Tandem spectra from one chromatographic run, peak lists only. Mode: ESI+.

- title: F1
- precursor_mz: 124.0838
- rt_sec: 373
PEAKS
* 123.0429,16.0
* 123.0536,18.5
* 124.0843,100.0

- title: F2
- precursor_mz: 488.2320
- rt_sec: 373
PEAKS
* 133.0877,31.1
* 142.9388,14.8
* 257.2426,12.5
* 301.2733,13.8
* 407.3326,100.0
* 408.3354,43.9
* 409.2760,12.0
* 454.9867,14.8
* 485.5257,17.1
* 488.2356,45.0

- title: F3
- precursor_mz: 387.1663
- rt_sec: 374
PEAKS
* 154.9322,9.7
* 172.9425,26.2
* 190.9527,10.9
* 208.9609,12.1
* 271.1652,8.6
* 333.1351,9.5
* 369.1588,100.0
* 370.1647,9.8
* 371.2254,7.7
* 387.1713,70.9

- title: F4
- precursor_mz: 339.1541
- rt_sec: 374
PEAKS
* 142.9371,20.3
* 218.8890,4.4
* 222.1789,4.9
* 229.2130,7.4
* 230.9250,5.4
* 282.8810,11.0
* 309.1377,5.3
* 310.9131,6.4
* 337.0989,6.0
* 339.1565,100.0

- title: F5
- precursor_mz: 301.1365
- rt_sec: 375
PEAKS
* 80.9461,11.1
* 185.1526,13.5
* 206.1988,11.8
* 219.1064,14.3
* 240.9819,10.1
* 268.2253,9.2
* 293.1614,19.9
* 294.1322,11.3
* 299.1867,10.4
* 301.1407,100.0

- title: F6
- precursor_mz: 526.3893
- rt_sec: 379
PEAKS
* 133.0822,6.7
* 227.1971,100.0
* 228.1995,8.3
* 261.1688,7.0
* 331.2126,6.0
* 445.2941,8.8
* 509.3746,15.4
* 510.3705,7.4
* 524.6558,7.4
* 526.3972,25.7

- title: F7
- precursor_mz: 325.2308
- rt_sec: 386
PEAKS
* 136.1197,9.9
* 145.9406,12.1
* 183.0744,17.1
* 195.0897,9.3
* 225.0630,9.9
* 239.1476,8.3
* 266.2522,8.9
* 306.9686,11.1
* 308.2258,9.1
* 325.2350,100.0

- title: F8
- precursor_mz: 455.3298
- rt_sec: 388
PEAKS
* 139.0530,4.2
* 241.9894,3.0
* 262.0085,2.9
* 418.1754,2.8
* 451.2006,8.6
* 452.3685,4.7
* 453.2195,3.2
* 453.2463,4.8
* 453.7328,7.3
* 455.3326,100.0

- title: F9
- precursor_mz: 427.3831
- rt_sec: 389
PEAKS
* 256.2926,3.5
* 324.3237,100.0
* 325.3273,17.5
* 357.2354,3.0
* 427.3857,10.0

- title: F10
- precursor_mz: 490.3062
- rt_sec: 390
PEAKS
* 89.0609,12.1
* 177.1063,7.2
* 250.1927,7.2
* 253.2189,8.2
* 385.2578,7.8
* 479.8247,7.3
* 487.3113,13.2
* 487.3388,9.2
* 488.3037,8.3
* 490.3101,100.0

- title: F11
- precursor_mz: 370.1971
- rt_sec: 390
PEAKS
* 149.0220,100.0
* 150.0256,13.5
* 167.0385,8.6
* 184.0948,6.4
* 233.1211,5.9
* 268.0951,18.6
* 322.3001,8.4
* 349.6809,8.2
* 364.0457,9.7
* 368.2599,5.9

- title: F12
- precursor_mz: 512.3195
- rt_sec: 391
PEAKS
* 248.9378,37.8
* 322.8752,30.3
* 327.2032,70.9
* 390.6974,32.4
* 494.2352,28.4
* 495.3876,25.6
* 507.9928,31.9
* 509.8828,31.7
* 510.3306,27.2
* 512.3225,100.0

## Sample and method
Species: Homo sapiens
MS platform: maXis
Preparation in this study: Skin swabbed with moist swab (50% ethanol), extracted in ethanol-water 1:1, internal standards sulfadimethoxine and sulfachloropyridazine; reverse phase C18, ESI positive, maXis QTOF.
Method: C18 reverse phase, ESI positive, maXis
Material: facial skin swab
Extract: ethanol-water 1:1
Clinical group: healthy
Title: Shiseido skin samples
